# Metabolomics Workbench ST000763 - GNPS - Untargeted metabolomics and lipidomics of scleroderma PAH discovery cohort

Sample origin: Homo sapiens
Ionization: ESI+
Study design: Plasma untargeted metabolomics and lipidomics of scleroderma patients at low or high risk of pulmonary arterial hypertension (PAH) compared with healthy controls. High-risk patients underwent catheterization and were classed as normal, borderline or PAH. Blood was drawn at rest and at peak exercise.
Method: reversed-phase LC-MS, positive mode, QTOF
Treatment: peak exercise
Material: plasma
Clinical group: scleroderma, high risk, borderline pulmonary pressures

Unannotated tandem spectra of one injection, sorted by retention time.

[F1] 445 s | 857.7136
799.658 999 | 184.073 156

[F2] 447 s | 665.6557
630.547 90 | 630.526 129 | 566.548 446 | 548.540 999 | 483.352 86 |
301.150 108 | 264.268 68 | 245.095 41 | 236.237 216 | 163.113 58

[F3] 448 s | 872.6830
814.629 999 | 184.074 134

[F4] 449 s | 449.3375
449.337 999 | 419.826 48 | 419.310 440 | 410.305 215 | 404.315 47 |
350.351 103 | 162.947 100 | 59.064 605

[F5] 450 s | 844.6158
844.618 999 | 786.601 543 | 785.540 141 | 682.637 58 | 664.621 31 |
661.553 23 | 184.073 62

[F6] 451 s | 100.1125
100.115 679 | 83.088 743 | 55.058 999

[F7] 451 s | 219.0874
159.033 226 | 158.995 293 | 98.976 999 | 71.958 57 | 54.988 53

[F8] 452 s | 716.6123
716.608 999 | 656.484 234 | 629.467 57 | 623.380 57 | 609.236 169 |
575.544 219 | 415.323 93 | 369.350 307 | 339.295 252 | 184.074 155 |
162.948 29 | 100.113 453

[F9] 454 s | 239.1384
239.140 999 | 197.151 41 | 197.124 61 | 197.104 61 | 197.091 81 |
163.074 378 | 155.047 54 | 128.079 16 | 127.051 285 | 110.033 45 |
110.023 191 | 105.037 177 | 84.083 77 | 77.046 51

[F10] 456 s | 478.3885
478.386 520 | 377.164 167 | 88.114 999 | 88.077 250

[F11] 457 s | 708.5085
708.510 999 | 667.253 115 | 667.217 41 | 663.454 641 | 651.201 55 |
607.389 327 | 551.326 206 | 495.269 163

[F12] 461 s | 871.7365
871.736 152 | 813.682 999 | 184.073 162

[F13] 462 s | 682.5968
682.597 999 | 665.500 15 | 665.462 113 | 609.399 25 | 608.377 15 |
553.341 41 | 553.320 21 | 552.340 21 | 496.267 13 | 100.114 252 |
83.088 16

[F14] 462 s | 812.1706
812.162 911 | 810.655 962 | 809.644 999 | 788.670 583 | 787.664 714 |
777.601 176 | 777.578 120 | 776.607 157 | 776.573 71 | 752.598 47 |
752.576 193 | 751.583 360 | 750.561 214 | 653.605 110 | 652.591 108 |
628.584 87 | 627.585 130 | 626.585 156 | 185.075 48 | 184.073 796

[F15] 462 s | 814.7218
812.079 57 | 796.676 151 | 185.076 332 | 184.073 999 | 125.000 40

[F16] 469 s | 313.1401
313.142 243 | 205.094 40 | 205.081 157 | 149.023 999 | 91.056 788 |
65.040 67

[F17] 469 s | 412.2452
412.247 882 | 325.279 120 | 100.113 999 | 83.084 159

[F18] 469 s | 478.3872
478.383 966 | 426.328 79 | 88.113 999 | 88.076 315

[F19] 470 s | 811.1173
793.685 68 | 792.672 999 | 648.636 49 | 630.612 509 | 612.608 130 |
264.268 315

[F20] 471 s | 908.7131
908.718 118 | 850.669 999 | 490.353 50 | 184.073 84

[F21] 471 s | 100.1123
100.115 641 | 83.088 748 | 55.058 999 | 53.042 41

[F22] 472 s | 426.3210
426.319 999 | 417.314 195 | 336.862 30 | 327.203 26 | 262.250 120 |
222.018 75 | 162.947 155 | 100.113 561

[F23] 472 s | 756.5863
756.581 999 | 738.565 10 | 615.569 63 | 494.362 24 | 483.361 8 |
460.287 25 | 460.267 15 | 420.327 137 | 392.284 12 | 366.137 14 |
365.302 20 | 339.287 17 | 337.275 187 | 322.340 12 | 263.239 14 |
184.074 62

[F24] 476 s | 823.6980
764.591 999 | 640.599 474

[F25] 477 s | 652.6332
652.634 999 | 635.393 6 | 634.610 124 | 617.583 30 | 616.608 60 |
604.595 18 | 594.562 6 | 576.577 23 | 575.520 12 | 575.492 37 |
553.573 17 | 535.565 11 | 535.528 8 | 379.307 9 | 379.285 101 |
355.283 96 | 264.272 16 | 263.229 8 | 250.256 8 | 88.116 7 |
59.063 115

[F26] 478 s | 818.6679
813.715 56 | 813.679 217 | 813.648 90 | 801.695 142 | 801.669 102 |
800.677 74 | 776.564 68 | 764.604 81 | 760.588 999 | 759.578 90 |
759.528 95 | 759.512 99 | 656.658 67 | 652.590 63 | 185.075 106 |
184.073 518

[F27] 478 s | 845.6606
845.661 999 | 823.684 28 | 787.666 261 | 787.607 663 | 786.583 32 |
758.579 67 | 742.547 98 | 184.074 169

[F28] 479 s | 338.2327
338.233 999 | 296.205 200 | 239.164 120 | 239.139 510 | 212.141 57 |
195.087 271 | 101.118 39 | 100.115 777 | 84.091 36 | 59.063 89

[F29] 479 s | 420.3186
420.316 999 | 411.311 320 | 403.236 81 | 403.148 163 | 325.038 209 |
313.011 54 | 313.003 72 | 309.044 125 | 294.992 35 | 264.277 115 |
222.020 75 | 162.946 207 | 157.014 38 | 100.114 41 | 79.064 36

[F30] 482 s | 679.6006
679.596 999 | 603.590 49 | 602.586 35 | 602.524 34 | 580.602 69 |
381.297 23 | 380.291 27 | 379.286 27 | 59.063 503

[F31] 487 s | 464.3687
447.118 371 | 434.320 495 | 422.217 152 | 343.018 103 | 338.216 136 |
88.117 156 | 74.098 999

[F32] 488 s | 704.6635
704.666 999 | 628.606 30 | 381.332 12 | 336.221 15 | 185.083 11 |
185.073 23 | 184.073 136 | 88.110 6 | 59.063 90

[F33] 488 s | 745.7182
745.719 271 | 646.612 304 | 628.602 999 | 610.593 74 | 264.269 72 |
262.253 117 | 184.073 41

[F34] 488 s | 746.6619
746.666 393 | 647.619 311 | 629.606 999 | 628.602 181 | 611.602 75 |
282.278 64 | 264.268 57 | 263.256 70 | 262.255 120 | 184.074 257 |
100.112 96

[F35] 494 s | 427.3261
427.326 999 | 418.319 402 | 264.271 101 | 222.017 102 | 185.117 22 |
184.071 24 | 162.947 146 | 118.921 39 | 101.112 32 | 100.119 18 |
100.111 49 | 83.087 18

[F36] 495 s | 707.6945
707.698 580 | 608.589 400 | 590.587 999 | 572.576 80 | 560.574 49 |
254.249 57 | 236.237 239 | 74.099 51

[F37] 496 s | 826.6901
816.704 42 | 815.700 999 | 778.617 233 | 767.577 80 | 654.624 115 |
184.073 494

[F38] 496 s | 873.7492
873.751 268 | 815.698 999 | 814.585 53 | 786.606 50 | 184.072 157

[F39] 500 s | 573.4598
573.464 999 | 538.545 14 | 513.183 28 | 490.328 12 | 483.317 82 |
384.318 30 | 314.273 29 | 183.188 21 | 101.110 22 | 59.063 264

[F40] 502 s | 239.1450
197.156 311 | 197.130 155 | 197.108 155 | 197.096 854 | 170.080 428 |
163.075 999 | 155.046 563 | 154.085 206 | 152.055 136 | 128.038 157 |
127.050 432 | 113.054 88 | 105.041 99 | 102.095 112 | 85.036 77 |
84.083 152 | 84.046 101 | 77.041 73 | 59.051 106

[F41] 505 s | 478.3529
478.349 157 | 88.113 999 | 88.078 176

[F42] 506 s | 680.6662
680.663 999 | 678.463 8 | 663.452 147 | 607.390 49 | 604.602 43 |
603.532 24 | 581.606 16 | 575.520 6 | 551.330 19 | 495.266 24 |
381.297 37 | 369.352 8 | 264.267 9 | 236.237 10 | 59.063 149

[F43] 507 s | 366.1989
279.093 999 | 223.110 89 | 201.044 203 | 88.112 182 | 84.082 45

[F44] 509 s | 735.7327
735.729 999 | 648.629 209 | 636.623 74 | 630.615 543 | 618.618 109 |
612.607 36 | 264.269 51 | 262.254 52 | 88.114 215

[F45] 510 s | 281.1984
281.202 999 | 239.192 101 | 239.154 202 | 239.136 67 | 222.160 65 |
222.124 65 | 221.113 97 | 221.093 65 | 202.048 217 | 198.125 245 |
161.041 83 | 161.024 138 | 160.999 326 | 159.028 82 | 157.054 27 |
155.087 271 | 155.055 81 | 151.029 27 | 150.021 120 | 127.091 221 |
113.065 46 | 100.975 306 | 98.977 271 | 84.083 248

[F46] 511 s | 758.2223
758.222 999 | 741.176 7 | 503.108 122 | 429.089 68 | 415.038 55 |
355.071 49 | 341.016 60 | 326.966 19 | 324.981 9 | 281.052 154 |
267.003 12 | 221.086 25 | 221.076 9 | 207.032 12 | 184.076 12 |
147.067 16

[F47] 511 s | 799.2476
799.244 999 | 781.678 13 | 184.070 44 | 59.063 116

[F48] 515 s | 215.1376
215.139 75 | 173.130 192 | 173.094 80 | 154.978 847 | 141.950 85 |
131.960 112 | 131.081 58 | 113.951 999 | 89.032 62 | 69.963 126

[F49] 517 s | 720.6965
720.695 999 | 644.632 29 | 633.654 10 | 633.621 13 | 621.632 37 |
621.613 9 | 619.619 104 | 618.615 23 | 605.572 9 | 601.608 38 |
579.531 212 | 369.348 19 | 327.340 15 | 278.286 9 | 184.074 24 |
100.115 9 | 59.063 67

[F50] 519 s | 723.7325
723.730 999 | 636.627 234 | 624.628 197 | 618.618 632 | 606.618 37 |
600.608 51 | 370.355 45 | 369.352 34 | 264.269 113 | 88.114 267

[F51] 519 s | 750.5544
750.553 999 | 709.362 306 | 708.355 19 | 663.453 22 | 651.647 128 |
650.652 16 | 650.631 16 | 645.632 13 | 633.627 34 | 551.320 13 |
361.277 15 | 310.311 25 | 88.113 66
